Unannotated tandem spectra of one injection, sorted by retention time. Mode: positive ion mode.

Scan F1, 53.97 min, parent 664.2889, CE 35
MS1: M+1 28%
- ++++ [>70%]: 535.1908
- +++ [30-70%]: 517.1984; 646.2052
- ++ [10-30%]: 353.0990; 499.2532; 571.2714; 589.2580; 628.3278
- + [<10%]: 207.0575; 371.2169

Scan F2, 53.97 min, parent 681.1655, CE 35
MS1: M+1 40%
- ++++ [>70%]: 301.0606
- +++ [30-70%]: 549.1597
- ++ [10-30%]: 286.0723
- + [<10%]: 595.1146

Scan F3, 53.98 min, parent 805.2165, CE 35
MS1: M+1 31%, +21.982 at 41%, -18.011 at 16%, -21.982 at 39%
- ++++ [>70%]: 519.0897
- +++ [30-70%]: 271.0538
- ++ [10-30%]: 557.1642
- + [<10%]: 433.0052

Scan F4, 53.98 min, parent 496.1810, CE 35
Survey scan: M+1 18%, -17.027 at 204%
- ++++ [>70%]: 478.1588
- +++ [30-70%]: 231.1085; 403.3256; 450.1935; 464.2056; 479.3442; 486.9558
- ++ [10-30%]: 227.0075; 243.1454; 282.1577; 303.3031; 307.2253; 332.1713; 334.1560; 347.2104; 353.0470; 362.1326; 393.4641; 397.1543; 412.3531; 436.8273; 446.2188; 452.2479; 467.2182; 475.3822; 480.8336; 481.4823; 487.8702

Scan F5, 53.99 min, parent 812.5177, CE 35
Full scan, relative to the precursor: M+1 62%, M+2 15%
- ++++ [>70%]: 411.1312; 455.0554
- +++ [30-70%]: 352.9832; 367.0534; 425.1240; 429.1786; 469.1996; 473.0579; 513.0377; 529.0405; 768.6899
- ++ [10-30%]: 265.2707; 308.9622; 310.8239; 323.0718; 327.1827; 348.9952; 371.2958; 385.0698; 415.1400; 474.2689; 517.3970; 528.3983; 731.4306; 737.4973; 776.4859; 777.3377; 793.8507

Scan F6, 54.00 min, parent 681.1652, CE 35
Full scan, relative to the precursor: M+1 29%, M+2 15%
- ++++ [>70%]: 301.1178
- +++ [30-70%]: 549.0948
- + [<10%]: 286.1265; 463.0573; 505.0477; 594.9849

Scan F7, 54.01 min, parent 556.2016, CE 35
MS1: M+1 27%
- ++++ [>70%]: 244.9957
- +++ [30-70%]: 227.0322; 511.4979; 512.3926; 528.4382; 537.4860; 538.2250
- ++ [10-30%]: 258.9247; 333.0037; 335.1713; 358.9459; 376.7756; 394.3375; 406.2882; 422.3060; 431.9331; 476.2772; 485.1536; 487.9802; 493.2669; 495.1751; 497.3823; 508.4940; 520.5241; 521.4081; 524.1163; 529.7902; 539.1907

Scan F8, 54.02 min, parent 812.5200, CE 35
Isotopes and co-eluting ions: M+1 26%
- ++++ [>70%]: 454.9681
- +++ [30-70%]: 367.1643; 411.1439; 424.9407; 468.8518; 499.0208; 794.3320
- ++ [10-30%]: 279.1686; 283.1304; 289.1005; 309.0900; 322.8246; 341.0227; 353.1210; 380.4662; 385.1744; 394.8103; 429.2908; 432.1643; 473.0045; 512.9355; 517.1872; 519.0363; 620.9838; 742.6546; 745.8393; 768.1687; 781.6298

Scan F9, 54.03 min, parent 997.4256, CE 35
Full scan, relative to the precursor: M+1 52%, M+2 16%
- ++++ [>70%]: 836.1414
- +++ [30-70%]: 433.1796; 434.1150
- ++ [10-30%]: 385.0858; 455.9753; 596.2155; 683.1876; 749.8026; 980.4993
- + [<10%]: 299.3438; 348.8826; 462.3527; 491.6783; 519.9327; 550.4995; 603.2687; 792.1078; 833.9703; 912.1516; 936.0385; 966.1777

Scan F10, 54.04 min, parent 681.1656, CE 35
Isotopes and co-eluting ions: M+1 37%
- ++++ [>70%]: 301.1725
- +++ [30-70%]: 549.0937
- + [<10%]: 286.1101; 463.1227; 595.1772

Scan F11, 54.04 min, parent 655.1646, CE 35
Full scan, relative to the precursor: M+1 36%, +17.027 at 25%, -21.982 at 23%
- ++++ [>70%]: 207.0401; 287.1710; 369.1170
- ++ [10-30%]: 329.1737; 449.2014; 637.2448
- + [<10%]: 271.1381; 272.0925; 273.0761; 333.1301; 351.1287; 431.2219; 491.1520; 636.4835

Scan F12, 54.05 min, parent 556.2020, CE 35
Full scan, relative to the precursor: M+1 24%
- ++++ [>70%]: 244.9784; 538.3671
- +++ [30-70%]: 533.5864
- ++ [10-30%]: 220.8506; 227.1085; 238.7369; 252.0471; 258.2864; 295.0743; 343.1625; 387.4297; 393.9993; 397.4494; 413.3480; 422.9242; 431.9531; 450.8409; 468.2423; 475.2555; 502.4267; 511.4611; 517.7134; 519.4885; 521.1011; 528.5999; 529.4951; 537.3242; 539.0742

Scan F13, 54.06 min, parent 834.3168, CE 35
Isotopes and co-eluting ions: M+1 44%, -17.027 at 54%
- ++++ [>70%]: 453.0458; 471.1072
- +++ [30-70%]: 488.9909; 616.8637; 635.2703
- ++ [10-30%]: 309.1671; 327.1928; 599.2375; 816.1682
- + [<10%]: 301.2574; 435.1707; 586.4653; 652.8887

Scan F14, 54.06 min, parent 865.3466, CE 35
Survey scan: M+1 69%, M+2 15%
- ++++ [>70%]: 271.1086
- +++ [30-70%]: 433.1131
- ++ [10-30%]: 703.1886
- + [<10%]: 415.1061; 685.1877

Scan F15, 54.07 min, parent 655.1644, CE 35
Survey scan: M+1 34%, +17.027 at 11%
- ++++ [>70%]: 207.0858; 287.1829; 369.1193
- ++ [10-30%]: 329.1733; 637.2845
- + [<10%]: 271.0838; 272.0060; 273.1691; 351.1759; 395.1176; 431.2360; 491.1126

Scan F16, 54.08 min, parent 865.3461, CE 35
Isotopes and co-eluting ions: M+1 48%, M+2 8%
- ++++ [>70%]: 271.1038
- +++ [30-70%]: 433.0944
- ++ [10-30%]: 519.1035; 703.3273
- + [<10%]: 397.1543; 415.1616; 847.3284

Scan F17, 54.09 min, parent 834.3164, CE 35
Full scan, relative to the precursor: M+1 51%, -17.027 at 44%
- ++++ [>70%]: 453.0682; 471.1938
- +++ [30-70%]: 309.0492; 489.0831; 635.1541
- ++ [10-30%]: 327.2045; 470.5368; 488.2181; 599.1125; 617.0544; 652.5208; 653.2011; 816.1906
- + [<10%]: 300.7193; 302.0533; 302.9732; 355.1072; 387.0901; 417.2477; 435.3246; 581.2363; 633.8907; 802.1193

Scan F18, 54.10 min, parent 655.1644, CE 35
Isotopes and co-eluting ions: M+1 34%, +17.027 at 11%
- ++++ [>70%]: 206.9800
- +++ [30-70%]: 208.0025; 287.1115; 288.1269; 369.0992; 370.0924
- ++ [10-30%]: 329.0315; 330.1595; 396.0767; 449.1609; 638.1539
- + [<10%]: 395.2990; 450.1129; 491.1837; 492.2104; 493.2817; 542.3021; 601.9678; 637.2774

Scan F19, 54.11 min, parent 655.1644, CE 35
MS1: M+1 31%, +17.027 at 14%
- ++++ [>70%]: 207.0662; 287.0891; 369.0515
- ++ [10-30%]: 329.0578; 637.1302
- + [<10%]: 395.1485; 449.1188

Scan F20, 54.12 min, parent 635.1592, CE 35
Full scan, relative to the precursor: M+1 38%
- ++++ [>70%]: 255.0495; 503.0732
- ++ [10-30%]: 301.1620
- + [<10%]: 387.2247; 549.0777

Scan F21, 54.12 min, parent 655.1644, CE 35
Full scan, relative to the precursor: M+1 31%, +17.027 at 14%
- ++++ [>70%]: 207.0466; 287.0974; 288.1561; 370.1722
- +++ [30-70%]: 208.1181; 329.1842; 330.1762; 369.0353; 638.0228
- ++ [10-30%]: 396.1487; 432.2037; 449.1731; 450.1964
- + [<10%]: 250.2443; 354.1212; 395.0042; 414.2073; 482.7814; 491.9044; 518.2466; 620.1115

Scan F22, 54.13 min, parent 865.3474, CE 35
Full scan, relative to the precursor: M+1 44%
- ++++ [>70%]: 271.1190
- +++ [30-70%]: 433.1313
- ++ [10-30%]: 519.1218; 703.3253
- + [<10%]: 847.0864

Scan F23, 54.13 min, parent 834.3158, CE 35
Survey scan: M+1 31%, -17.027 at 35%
- ++++ [>70%]: 453.1799; 471.1907
- +++ [30-70%]: 488.9550; 635.1593
- ++ [10-30%]: 301.1348; 309.1790; 327.1956; 435.0639; 617.2039; 816.4005
- + [<10%]: 271.2755; 291.1931; 303.2488; 417.1184; 470.5500; 562.9699; 599.0161; 652.5459; 658.1666; 768.0353; 802.2101; 815.6504

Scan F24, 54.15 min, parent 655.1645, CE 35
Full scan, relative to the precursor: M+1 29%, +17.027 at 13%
- ++++ [>70%]: 207.0026
- +++ [30-70%]: 208.0763; 287.1307; 288.0627; 330.0476; 368.9820; 370.1532; 638.1652
- ++ [10-30%]: 329.2304; 396.1664; 432.1168; 449.1144; 450.2122; 637.4611
- + [<10%]: 352.3060; 353.2728; 431.2079; 465.3111; 491.9943; 493.5667; 518.3203; 576.6376; 601.8068; 620.0323

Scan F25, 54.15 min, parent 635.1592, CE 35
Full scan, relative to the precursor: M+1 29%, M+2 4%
- ++++ [>70%]: 255.0479; 503.0342
- ++ [10-30%]: 301.0795
- + [<10%]: 387.0974; 548.9436

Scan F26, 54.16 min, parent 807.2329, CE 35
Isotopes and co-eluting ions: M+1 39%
- ++++ [>70%]: 271.0105; 519.0945
- + [<10%]: 433.0369; 520.1014; 521.1169; 559.3157

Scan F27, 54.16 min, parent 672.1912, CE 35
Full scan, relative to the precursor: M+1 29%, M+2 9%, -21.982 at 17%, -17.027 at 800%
- ++++ [>70%]: 654.2966
- +++ [30-70%]: 439.4429; 526.1766; 542.3546; 613.1802; 627.4432; 628.3286
- ++ [10-30%]: 211.8232; 289.1809; 302.0238; 308.3774; 379.2706; 456.3948; 482.3167; 491.2557; 508.3357; 510.3375; 543.3628; 551.4355; 570.3819; 591.6743; 595.8412; 606.2502; 619.0065; 624.6626; 629.7314; 645.3436; 662.7165

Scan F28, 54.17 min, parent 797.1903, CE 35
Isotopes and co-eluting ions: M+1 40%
- ++++ [>70%]: 519.1135
- +++ [30-70%]: 271.0027
- + [<10%]: 433.1132; 549.0414; 651.1754

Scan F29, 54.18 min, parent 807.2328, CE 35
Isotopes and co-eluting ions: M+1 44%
- ++++ [>70%]: 271.0652; 519.0777
- + [<10%]: 433.1153; 559.2235

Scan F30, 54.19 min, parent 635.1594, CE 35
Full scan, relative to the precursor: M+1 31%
- ++++ [>70%]: 255.0728; 502.9792
- ++ [10-30%]: 301.1769
- + [<10%]: 387.0724

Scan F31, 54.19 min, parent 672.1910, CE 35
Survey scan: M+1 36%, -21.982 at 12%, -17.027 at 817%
- ++++ [>70%]: 654.1414
- +++ [30-70%]: 653.2552
- ++ [10-30%]: 195.0723; 195.9731; 207.0135; 286.2366; 321.1241; 389.3086; 405.3288; 476.3746; 480.2557; 508.3749; 511.0602; 525.7243; 526.5248; 542.0569; 547.7234; 559.0772; 571.8829; 574.6543; 584.3264; 597.5773; 605.9577; 627.4055; 628.2303; 636.4069; 639.5005; 655.3415

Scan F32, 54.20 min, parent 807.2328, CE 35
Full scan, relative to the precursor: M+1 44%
- ++++ [>70%]: 271.0569; 519.1033; 520.0922
- +++ [30-70%]: 272.1609
- ++ [10-30%]: 433.1303
- + [<10%]: 434.2040; 559.2649; 560.1736

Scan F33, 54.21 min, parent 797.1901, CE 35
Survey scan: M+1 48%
- ++++ [>70%]: 271.0205; 519.0914
- + [<10%]: 433.0693; 549.0779; 651.0492; 711.1585

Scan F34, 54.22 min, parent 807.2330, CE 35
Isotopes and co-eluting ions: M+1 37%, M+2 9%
- ++++ [>70%]: 271.0601; 519.0869
- + [<10%]: 433.1023; 559.2909

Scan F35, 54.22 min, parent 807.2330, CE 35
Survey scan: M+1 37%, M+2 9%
- ++++ [>70%]: 271.0238; 520.0778
- +++ [30-70%]: 272.0319; 519.0784
- + [<10%]: 433.0468; 434.0221; 560.2033; 790.1047

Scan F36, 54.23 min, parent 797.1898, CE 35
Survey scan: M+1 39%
- ++++ [>70%]: 519.0993
- +++ [30-70%]: 271.0193
- + [<10%]: 433.0161; 549.1485; 651.1900

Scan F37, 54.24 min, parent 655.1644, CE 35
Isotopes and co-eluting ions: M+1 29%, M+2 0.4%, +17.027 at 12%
- ++++ [>70%]: 207.1104; 613.1841; 639.0339
- +++ [30-70%]: 208.0754; 287.1771; 288.3101; 329.0968; 331.1757; 368.9684; 370.0839
- ++ [10-30%]: 208.9992; 285.1138; 289.1920; 330.1302; 353.1382; 370.9614; 449.1055; 451.1708; 503.9940; 519.3167; 525.1002; 525.7615; 569.3275; 625.5091
- + [<10%]: 274.0506; 427.2941; 432.3899; 433.3283

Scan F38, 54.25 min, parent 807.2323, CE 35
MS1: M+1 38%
- ++++ [>70%]: 271.1325; 519.1410; 520.1673
- +++ [30-70%]: 272.1801
- + [<10%]: 433.0820; 434.0839; 559.2209; 560.2094

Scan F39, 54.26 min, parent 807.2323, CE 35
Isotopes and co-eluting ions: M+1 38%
- ++++ [>70%]: 271.0494; 520.1558; 521.1511
- +++ [30-70%]: 272.0430; 519.0507
- ++ [10-30%]: 273.0871
- + [<10%]: 433.1381; 434.0451; 435.0889; 560.2443; 561.2460; 722.7313; 791.2932

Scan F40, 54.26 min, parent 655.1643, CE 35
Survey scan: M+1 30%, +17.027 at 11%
- ++++ [>70%]: 207.0360; 208.1236; 287.1020; 288.0881; 289.2195; 369.1439; 525.2349; 613.3535; 639.3848
- +++ [30-70%]: 209.1273; 330.0901; 370.1598; 371.0603; 397.2216; 571.0093; 638.6614
- ++ [10-30%]: 273.1149; 292.8913; 328.6736; 329.2957; 331.2074; 334.1789; 355.2737; 384.1021; 451.3731; 495.2312; 611.3326; 625.3066

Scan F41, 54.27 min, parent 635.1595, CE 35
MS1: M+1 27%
- ++++ [>70%]: 504.0121
- +++ [30-70%]: 255.0632; 256.1015
- ++ [10-30%]: 271.0857; 272.1394; 301.0575; 302.1367; 503.0977
- + [<10%]: 387.2551; 388.1439; 618.2170

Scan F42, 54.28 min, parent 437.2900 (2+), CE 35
- ++++ [>70%]: 402.2633; 446.3498; 490.3508
- +++ [30-70%]: 366.9637; 411.0895; 455.0728; 476.2664
- ++ [10-30%]: 176.8464; 220.8883; 265.0920; 309.0958; 323.0251; 353.2123; 358.2544; 379.0021; 401.1803; 415.2167; 419.3557; 428.2594; 520.0915; 534.1765
- + [<10%]: 132.9968; 325.1544; 363.6073; 381.0357; 388.2864; 424.8043; 429.1290

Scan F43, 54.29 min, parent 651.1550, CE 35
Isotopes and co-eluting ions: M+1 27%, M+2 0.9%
- ++++ [>70%]: 271.0791
- +++ [30-70%]: 519.1267
- + [<10%]: 433.0876; 565.1280

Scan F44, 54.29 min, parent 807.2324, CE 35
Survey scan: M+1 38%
- ++++ [>70%]: 271.0538; 272.0692; 520.1141; 521.0988
- +++ [30-70%]: 273.1486; 519.0948
- ++ [10-30%]: 561.2119
- + [<10%]: 432.9697; 434.0726; 435.0342; 560.1371; 791.3197

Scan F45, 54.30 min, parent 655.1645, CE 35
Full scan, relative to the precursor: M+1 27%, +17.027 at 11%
- ++++ [>70%]: 639.1565
- +++ [30-70%]: 207.0708; 208.0236; 287.1869; 288.2345; 289.0412; 369.1152; 370.1278; 371.0126; 613.1370
- ++ [10-30%]: 209.1501; 329.1503; 330.1724; 331.0936; 451.3342; 525.0421; 571.3224; 590.1253; 621.0135; 629.2250
- + [<10%]: 301.3462; 320.3790; 397.1093; 495.2883; 522.4867; 561.5459; 598.4521; 624.9963

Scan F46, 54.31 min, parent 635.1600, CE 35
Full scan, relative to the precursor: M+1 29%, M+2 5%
- ++++ [>70%]: 504.0731
- +++ [30-70%]: 255.0424; 256.1444; 271.1074; 272.1208; 503.2227
- ++ [10-30%]: 301.0833; 302.2685; 388.1841
- + [<10%]: 433.0823; 434.0410; 550.0133; 617.9112

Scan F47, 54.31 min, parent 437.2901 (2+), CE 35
- ++++ [>70%]: 402.3888; 446.3590; 476.3060
- +++ [30-70%]: 221.1047; 358.3010; 401.7174; 410.9422; 415.1794; 419.1540; 490.3157; 534.3276
- ++ [10-30%]: 133.0498; 147.2014; 176.8975; 265.0479; 309.1395; 322.7387; 337.2565; 341.3080; 348.9986; 353.0541; 366.9551; 379.2848; 380.9262; 409.4972; 455.0622; 520.2375; 578.1057

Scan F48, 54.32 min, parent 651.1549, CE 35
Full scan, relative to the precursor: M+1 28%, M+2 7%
- ++++ [>70%]: 271.1163
- +++ [30-70%]: 519.0563
- + [<10%]: 433.1633; 565.1241

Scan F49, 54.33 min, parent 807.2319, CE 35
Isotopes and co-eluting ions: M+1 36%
- ++++ [>70%]: 271.0754; 520.1036; 521.1201
- +++ [30-70%]: 272.1126; 273.1412; 519.1220
- + [<10%]: 433.1190; 434.0829; 435.0381; 476.1533; 560.2418; 561.2170; 723.1524; 791.0600

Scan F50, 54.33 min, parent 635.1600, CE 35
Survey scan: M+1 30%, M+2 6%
- ++++ [>70%]: 256.0295; 271.0312; 272.0764; 504.1084
- +++ [30-70%]: 255.0501
- ++ [10-30%]: 301.1078; 302.2095; 388.2313; 432.9768; 434.0616; 503.1226
- + [<10%]: 387.2040; 550.1216; 618.2629

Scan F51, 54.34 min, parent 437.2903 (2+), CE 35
- ++++ [>70%]: 402.2886; 476.4127
- +++ [30-70%]: 410.8989; 415.3351; 419.2097; 446.2255; 490.2716; 534.3050
- ++ [10-30%]: 133.0238; 177.1296; 213.1945; 265.1512; 275.1856; 309.1727; 322.9760; 347.1416; 349.1320; 353.1211; 358.2272; 363.7282; 367.1664; 381.1072; 385.0823; 425.2091; 429.4681; 454.6715; 459.4458; 520.3646

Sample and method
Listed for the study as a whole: Petroselinum crispum, blank sample
Instrument: LTQ-FT (Thermo Fisher Scientific)
Run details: cultivar: Paramount; tissue: shoot; organism: Petroselinum crispum; treatment: greenhouse grown
Title: LC-MS analysis of parsley
Repository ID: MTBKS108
